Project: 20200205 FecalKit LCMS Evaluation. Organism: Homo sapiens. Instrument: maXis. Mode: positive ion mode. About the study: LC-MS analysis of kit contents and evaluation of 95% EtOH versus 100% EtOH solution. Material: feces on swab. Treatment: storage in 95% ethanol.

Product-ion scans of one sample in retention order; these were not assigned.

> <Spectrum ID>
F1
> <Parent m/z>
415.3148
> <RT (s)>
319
ProductMz	rel. int.
415.3135	46
399.3080	5
398.3067	28
397.3039	100
379.2953	5
303.2192	5
289.2083	4
287.1872	6
255.1959	6
254.1898	4
241.1794	4
239.1634	8
227.1644	7
213.1447	8
199.1303	9
185.1130	3
173.1128	5
161.1112	4
159.0958	6
157.0797	4
147.0945	6
145.0774	7
135.0937	4
133.0770	6
131.0616	3
123.0925	5
121.0748	4
97.0727	3

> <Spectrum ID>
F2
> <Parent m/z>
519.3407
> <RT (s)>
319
ProductMz	rel. int.
519.3400	100
517.3842	3
517.3141	2
516.3392	1
516.3030	1
501.3366	1
460.3184	1
459.3171	4
419.3056	1
418.3073	2
417.3080	7
142.0444	3
141.0428	49
123.0302	2
113.0338	1
85.0014	1

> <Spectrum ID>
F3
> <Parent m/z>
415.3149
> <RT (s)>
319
ProductMz	rel. int.
415.3160	51
399.3107	4
398.3071	28
397.3037	100
379.2942	4
289.2031	3
287.1884	3
255.1954	6
254.1876	2
253.1815	3
241.1793	5
239.1645	4
227.1649	6
215.1637	3
213.1477	6
199.1300	3
185.1130	2
173.1122	3
161.1114	2
159.0961	5
157.0801	3
147.0941	2
145.0783	6
135.0942	2
133.0779	4
131.0602	3
121.0748	2
119.0596	2

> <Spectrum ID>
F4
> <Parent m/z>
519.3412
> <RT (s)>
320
ProductMz	rel. int.
519.3400	100
517.3849	3
517.3271	2
516.2880	1
501.3316	1
489.2823	1
460.3176	2
459.3153	4
457.2973	1
449.2478	1
418.3069	3
417.3050	8
397.3065	1
184.0564	1
145.0772	1
142.0458	4
141.0430	51
123.0301	2
119.0627	1
113.0340	1
109.0738	1
103.0121	1
95.0296	1
91.0260	1

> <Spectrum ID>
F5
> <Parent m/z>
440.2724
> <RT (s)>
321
ProductMz	rel. int.
440.2719	25
423.2627	2
422.2596	11
420.3218	1
402.3440	1
401.3336	1
380.2138	1
379.2180	5
357.2743	1
301.2519	2
300.2503	21
299.2474	100
269.2583	1
268.2516	4
216.0470	2
198.0346	2
123.0944	1
95.0576	1
85.0716	1

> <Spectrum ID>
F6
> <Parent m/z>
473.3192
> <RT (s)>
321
ProductMz	rel. int.
473.3201	100
471.3116	5
471.2567	2
458.3691	2
440.2769	2
415.2485	2
411.2510	1
395.2199	2
356.3067	2
335.1711	2
312.2775	2
301.2409	2
299.2500	8
281.1407	2
247.1578	1
223.1553	2
219.0816	1
201.1416	2
199.0943	2
189.1441	1
187.1277	3
175.0878	2
167.0905	2
156.0532	2
149.1091	2
149.0734	2
145.0783	3
121.0754	4

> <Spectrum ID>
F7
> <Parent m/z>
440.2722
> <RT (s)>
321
ProductMz	rel. int.
440.2727	29
423.2638	3
422.2606	17
420.3274	1
405.2720	1
402.3387	2
401.3326	1
380.2235	1
379.2182	6
301.2489	2
300.2495	19
299.2473	100
269.2514	1
268.2489	8
216.0470	2
173.0010	2
154.9896	3
147.0948	1

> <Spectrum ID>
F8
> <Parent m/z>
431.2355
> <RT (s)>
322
ProductMz	rel. int.
431.2366	100
429.3272	6
416.3080	4
415.3133	4
413.3086	5
412.3567	6
411.3604	4
400.3122	4
397.3019	15
389.1899	5
385.2665	4
353.1963	4
329.2000	4
323.2653	4
273.2087	4
195.1192	5
187.1281	6
176.0880	4
173.1111	4
149.1113	5
149.0746	4
147.0949	8
135.0968	5
131.0628	4
117.0466	4
116.0447	4
109.0751	4
105.0404	5

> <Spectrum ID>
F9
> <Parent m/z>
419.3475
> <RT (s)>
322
ProductMz	rel. int.
417.3024	9
417.2607	12
402.3327	22
401.3351	100
399.3180	7
384.3286	8
383.3279	20
365.3095	11
357.2654	7
355.2523	6
291.2216	9
229.1821	8
205.0683	6
204.1615	6
187.1269	6
161.1138	12
159.0975	6
149.1091	9
149.0735	5
147.0952	11
135.0941	9
133.0765	12
123.0900	8
121.0745	12
105.0416	6
95.0577	8
83.0559	6
81.0386	9

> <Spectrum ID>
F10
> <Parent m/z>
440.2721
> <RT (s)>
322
ProductMz	rel. int.
440.2726	35
424.2729	1
423.2657	6
422.2618	19
401.3346	2
380.2188	2
379.2205	6
301.2509	1
300.2502	17
299.2465	100
268.2498	7
216.0472	2
198.0343	2
173.0054	1
154.9892	3
142.0032	1
109.0755	2
95.0569	1

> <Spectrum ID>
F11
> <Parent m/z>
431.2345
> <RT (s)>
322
ProductMz	rel. int.
431.2358	100
429.2747	5
416.3075	35
415.3324	4
411.3541	4
397.3048	7
373.2291	6
369.1412	4
357.2686	5
341.2722	11
329.1953	5
323.2625	13
317.2346	6
295.1508	4
289.2061	4
241.1806	5
233.1408	4
217.1898	5
210.9515	6
209.0387	4
195.1172	5
180.0797	4
161.1115	11
159.0964	4
147.0933	10
145.0791	10
123.0930	4
76.0078	4

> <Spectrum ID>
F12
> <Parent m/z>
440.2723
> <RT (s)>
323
ProductMz	rel. int.
440.2729	45
423.2647	6
422.2610	25
380.2231	3
379.2184	8
301.2537	3
300.2514	21
299.2472	100
269.2538	2
268.2517	9
216.0476	5
198.0359	1
173.0014	1
154.9874	3
142.0065	1
98.9550	2
95.0584	1

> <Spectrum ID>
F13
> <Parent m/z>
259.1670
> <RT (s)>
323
ProductMz	rel. int.
259.1661	100
247.1493	5
246.1439	3
244.1440	4
242.1369	3
240.2564	3
238.1437	3
231.1320	5
230.1268	19
229.1166	5
216.1204	3
216.1021	3
215.1000	11
213.0939	2
209.0996	3
203.1006	2
202.1296	3
200.0752	3
188.0888	4
187.0998	3
186.0651	3
185.0517	3
172.9391	2
136.9080	4
134.0731	11
123.0774	2
122.0711	9
118.8941	2

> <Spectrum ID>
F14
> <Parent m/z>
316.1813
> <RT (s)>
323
ProductMz	rel. int.
316.1809	100
296.6786	2
266.1598	3
245.2103	3
231.0812	3
225.0256	3
213.0732	8
194.1371	4
193.1411	3
189.0707	3
187.0931	2
187.0569	4
183.0616	6
175.1305	3
171.0592	2
168.1177	7
139.0890	4
136.0235	3
135.0206	61
133.0769	3
129.0472	3
121.0785	5
119.0523	2
117.0436	3
112.0496	8
107.0581	4
95.0226	2
86.0667	23

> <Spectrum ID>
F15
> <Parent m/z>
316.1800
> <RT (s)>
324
ProductMz	rel. int.
316.1808	100
231.0857	6
217.1432	3
213.0692	6
203.1286	6
194.1363	10
187.0551	4
185.1159	3
181.1406	3
173.1094	5
168.1174	5
159.0607	4
149.0718	5
137.0735	3
135.0206	52
123.0969	3
112.0499	9
111.0199	5
105.0415	3
99.0530	8
95.0533	4
93.0415	4
86.0665	17
84.0505	5
83.0583	4
81.0394	6
81.0021	6
79.0230	3

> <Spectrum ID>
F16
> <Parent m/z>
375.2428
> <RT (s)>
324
ProductMz	rel. int.
375.2429	100
373.2247	3
358.2747	2
357.2698	6
339.2581	1
321.2519	1
315.2180	2
187.1284	1
135.0921	1
81.0391	1

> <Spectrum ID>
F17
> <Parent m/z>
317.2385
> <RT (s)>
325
ProductMz	rel. int.
317.2370	100
300.2490	10
299.2477	30
281.2378	16
263.2194	10
256.0671	9
245.2113	17
175.1233	11
163.1294	15
161.1146	11
155.1231	14
153.1060	18
147.0935	12
137.1084	11
133.0767	14
131.0627	12
123.0933	15
123.0603	11
119.0610	14
111.0895	14
109.0750	22
99.0512	31
97.0727	15
95.0581	25
93.0427	11
91.0255	15
81.0380	29
81.0024	11

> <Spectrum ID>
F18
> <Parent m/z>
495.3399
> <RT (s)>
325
ProductMz	rel. int.
495.3399	100
493.3128	7
477.3159	2
475.3031	3
458.3088	2
457.2868	3
435.3161	5
394.3065	2
393.3008	3
377.2632	2
358.2394	2
337.2844	3
336.2831	15
311.1721	2
259.1637	2
221.1375	2
189.1462	2
184.0589	2
161.1099	2
149.0716	3
142.0429	6
141.0423	47
133.0443	2
131.0589	2
123.0294	4
115.0514	2
93.0394	2
84.0550	2

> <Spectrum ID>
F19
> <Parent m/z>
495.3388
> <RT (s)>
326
ProductMz	rel. int.
495.3398	100
493.3171	4
479.3363	1
477.3195	1
461.3200	1
459.3415	2
458.3218	1
457.2912	2
442.2978	1
435.3143	2
401.2076	1
394.3049	2
393.3071	4
365.1408	1
347.2874	1
337.2812	2
336.2834	3
249.1736	1
219.1220	1
194.9879	1
180.0795	1
179.0571	2
151.0942	1
142.0461	3
141.0425	30
140.0474	1
135.0976	2
123.0318	2

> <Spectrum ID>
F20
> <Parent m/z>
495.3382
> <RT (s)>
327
ProductMz	rel. int.
495.3391	100
493.3133	5
492.2815	3
479.3344	2
477.3231	3
461.3154	2
459.3171	3
436.3214	2
435.3174	3
393.2988	7
336.2791	2
333.2661	2
331.2183	2
261.1707	2
231.1958	2
219.1551	2
205.1008	2
184.0585	4
179.0458	2
175.0934	2
159.0934	2
159.0575	2
156.0550	4
142.0469	5
141.0425	36
137.0740	2
123.0294	2
83.0560	2

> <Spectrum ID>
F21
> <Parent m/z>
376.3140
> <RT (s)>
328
ProductMz	rel. int.
376.3140	100
374.2349	2
374.1329	5
358.3006	4
358.2752	5
357.2714	10
341.2723	2
339.2570	2
323.2607	2
315.2196	4
251.1394	11
203.1636	2
201.1457	3
187.1297	2
177.1057	3
175.1294	3
163.1252	3
161.1119	2
149.1133	3
147.0949	2
140.0910	2
135.0934	2
121.0736	2
114.0649	2
109.0742	3
95.0570	5
93.0398	2
81.0392	2

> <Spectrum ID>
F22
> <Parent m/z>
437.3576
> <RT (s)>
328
ProductMz	rel. int.
435.3156	3
435.2650	8
435.1779	4
422.2626	14
402.3359	5
401.3360	10
384.3272	3
383.3248	15
379.2206	8
345.2737	9
328.2567	2
327.2581	14
310.2486	2
309.2473	5
300.2517	5
299.2468	100
268.2517	11
255.1996	2
216.0466	3
215.1633	2
213.1475	3
199.1304	3
159.0951	3
154.9875	5
121.0762	2
98.9560	2
95.0564	2
81.0385	2

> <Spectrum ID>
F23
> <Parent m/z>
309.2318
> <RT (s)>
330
ProductMz	rel. int.
309.2329	6
276.1703	6
249.2078	11
231.1907	6
175.1283	9
166.9608	4
149.1095	13
147.0955	5
135.0934	23
133.0767	7
123.0890	11
122.0784	9
121.0755	28
111.0558	4
109.0747	20
107.0577	26
105.0411	6
105.0183	4
101.0310	8
98.9446	4
97.0744	9
95.0568	100
93.0413	33
91.0231	8
83.0543	4
81.0393	66
80.0256	6
79.0233	15

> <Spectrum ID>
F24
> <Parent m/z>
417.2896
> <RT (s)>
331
ProductMz	rel. int.
415.3111	16
400.2851	11
399.2795	66
397.3056	4
383.3282	6
381.2618	10
313.2463	17
312.2413	100
284.2413	12
273.2138	5
266.2362	11
238.2117	5
237.2028	19
219.1940	5
201.1448	7
171.0944	4
163.0518	11
161.1103	4
145.0386	24
135.0933	6
121.0755	6
116.0086	6
107.0592	4
107.0238	5
106.0223	31
99.0520	5
93.0421	4
83.0541	4

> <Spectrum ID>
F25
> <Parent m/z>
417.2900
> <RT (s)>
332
ProductMz	rel. int.
415.3156	15
415.2794	4
401.2809	5
400.2809	22
399.2781	62
381.2687	6
314.2494	4
313.2459	19
312.2442	100
294.2390	5
284.2441	18
266.2368	12
238.2123	4
237.2066	20
219.1931	4
189.1477	4
163.0499	20
149.1080	4
149.0744	5
147.0949	4
146.0404	4
145.0388	47
135.0938	4
117.0415	4
116.0089	10
106.0225	37
97.0730	5
95.0562	4

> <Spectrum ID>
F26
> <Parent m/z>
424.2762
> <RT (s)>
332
ProductMz	rel. int.
424.2780	100
422.2817	4
414.1875	2
409.3477	3
408.2924	3
407.2703	3
406.2681	11
383.2458	4
367.7676	2
365.3072	4
350.2388	8
295.9686	2
271.2708	7
270.2665	12
253.2569	14
252.2549	46
249.1521	4
235.1529	3
189.1073	2
166.1201	2
163.0251	2
154.9882	5
131.0612	4
120.9554	2
108.0186	4
97.0380	3
83.0566	3
81.0390	4

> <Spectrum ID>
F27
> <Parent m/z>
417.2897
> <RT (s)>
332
ProductMz	rel. int.
415.3111	6
415.2773	4
400.3248	3
400.2792	13
399.2798	60
382.2736	3
381.3092	3
381.2657	10
315.2177	3
313.2448	17
312.2432	100
294.2289	5
284.2487	12
266.2356	13
238.2112	3
237.2075	21
187.0522	5
177.0715	4
164.0556	5
163.0512	17
145.0800	3
145.0377	45
135.0937	3
135.0546	3
133.0765	4
116.0080	6
109.0752	5
106.0230	46

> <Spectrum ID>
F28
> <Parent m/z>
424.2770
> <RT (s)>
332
ProductMz	rel. int.
424.2772	100
422.2885	8
422.2413	2
407.2670	3
406.2630	8
395.1096	2
373.2721	2
359.2594	3
350.2300	3
285.1747	2
277.1684	3
270.2661	15
253.2557	9
252.2551	58
231.0140	2
229.1863	3
203.1616	2
180.0811	3
177.1385	3
161.1100	2
154.9917	4
151.0507	2
148.0375	8
142.0072	2
123.9916	2
119.0573	4
108.0173	6
98.9552	3

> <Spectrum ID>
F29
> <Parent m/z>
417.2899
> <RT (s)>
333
ProductMz	rel. int.
415.2773	3
400.2842	11
399.2779	56
382.2673	3
381.2706	9
377.3163	3
376.3117	6
358.3018	11
341.2782	5
314.2474	2
313.2456	15
312.2430	100
294.2278	4
285.2465	3
284.2483	9
266.2350	7
237.2079	12
219.1945	3
215.1599	3
173.1137	2
163.0501	21
147.0959	4
145.0388	28
137.0356	2
135.0940	3
109.0747	3
106.0225	33
88.0098	2

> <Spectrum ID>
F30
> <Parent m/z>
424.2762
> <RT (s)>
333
ProductMz	rel. int.
424.2772	100
422.2898	10
422.2219	2
407.3100	2
407.2752	5
406.2713	11
391.2791	2
387.2734	2
381.2374	3
355.2599	3
350.2377	10
284.2548	2
271.1891	2
270.2662	19
253.2582	12
252.2562	58
218.0998	3
211.0950	2
198.0366	3
183.1024	2
174.0951	3
166.0664	2
154.9906	3
148.0376	8
121.0765	3
117.0424	3
103.0936	3
81.0407	5
